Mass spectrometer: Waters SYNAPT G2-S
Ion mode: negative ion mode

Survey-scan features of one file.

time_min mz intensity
11.61 822.755 2.4e2
11.61 618.761 1.5e2
11.61 166.984 1.3e2
11.69 612.815 4.3e2
11.69 600.778 3.1e2
11.69 537.891 2.8e2
11.69 832.795 2.5e2
11.69 822.723 2.4e2
11.69 353.202 2.0e2
11.69 512.921 1.8e2
11.74 710.748 6.1e2
11.74 197.963 1.9e2
11.74 272.883 1.5e2
11.74 614.817 1.2e2
11.82 381.230 1.1e3
11.82 485.872 4.2e2
11.82 574.779 3.5e2
11.82 758.823 2.5e2
11.82 789.778 2.0e2
11.82 840.734 1.9e2
11.82 258.915 1.6e2
11.82 145.931 1.5e2
11.88 128.960 5.6e2
11.88 324.890 3.9e2
11.88 574.775 2.9e2
11.88 168.989 2.9e2
11.88 773.786 2.5e2
11.88 518.814 2.1e2
11.88 576.773 2.0e2
11.88 836.765 1.8e2
11.88 265.952 1.6e2
11.88 780.775 1.4e2
11.94 338.866 2.9e2
11.94 809.754 2.4e2
12.02 846.719 5.7e2
12.02 516.816 4.4e2
12.02 213.038 3.1e2
12.02 841.787 3.0e2
12.02 135.971 2.7e2
12.02 838.685 2.7e2
12.02 340.864 2.3e2
12.02 312.836 1.6e2
12.02 358.843 1.3e2
12.08 474.843 5.4e2
12.08 364.867 5.0e2
12.08 292.986 3.8e2
12.08 569.837 2.0e2
12.08 737.749 1.9e2
12.08 791.761 1.5e2
12.15 265.938 4.8e2
12.15 381.233 4.4e2
12.15 239.067 3.3e2
12.15 841.770 3.3e2
12.15 764.799 2.7e2
12.15 233.972 2.6e2
12.15 417.886 2.5e2
12.15 828.776 1.2e2
12.21 554.858 5.6e2
12.21 138.020 5.1e2
12.21 389.160 4.8e2
12.21 470.897 3.7e2
12.21 224.999 2.4e2
12.21 832.789 2.3e2
12.21 294.183 2.2e2
12.21 136.863 1.7e2
12.29 654.797 3.5e2
12.29 165.041 3.0e2
12.29 328.810 2.0e2
12.35 814.772 5.4e2
12.35 832.758 3.9e2
12.35 491.358 3.4e2
12.35 145.051 2.0e2
12.35 107.051 1.9e2
12.41 822.710 3.8e2
12.41 752.734 3.0e2
12.41 422.828 2.3e2
12.41 179.055 1.7e2
12.41 290.859 1.7e2
12.48 820.709 5.1e2
12.48 553.864 4.1e2
12.48 490.815 3.6e2
12.48 516.809 3.3e2
12.48 849.763 3.3e2
12.48 181.976 2.5e2
12.48 444.892 2.0e2
12.54 712.748 3.4e2
12.54 250.144 3.3e2
12.54 680.803 3.2e2
12.54 528.850 2.9e2
12.54 360.974 2.8e2
12.54 195.064 2.4e2
12.54 197.991 2.1e2
12.54 569.848 1.8e2
12.54 616.760 1.3e2
12.62 594.844 4.8e2
12.62 684.741 2.7e2
12.62 181.002 2.4e2
12.62 824.714 1.6e2
12.68 121.030 4.4e2
12.68 307.196 3.9e2
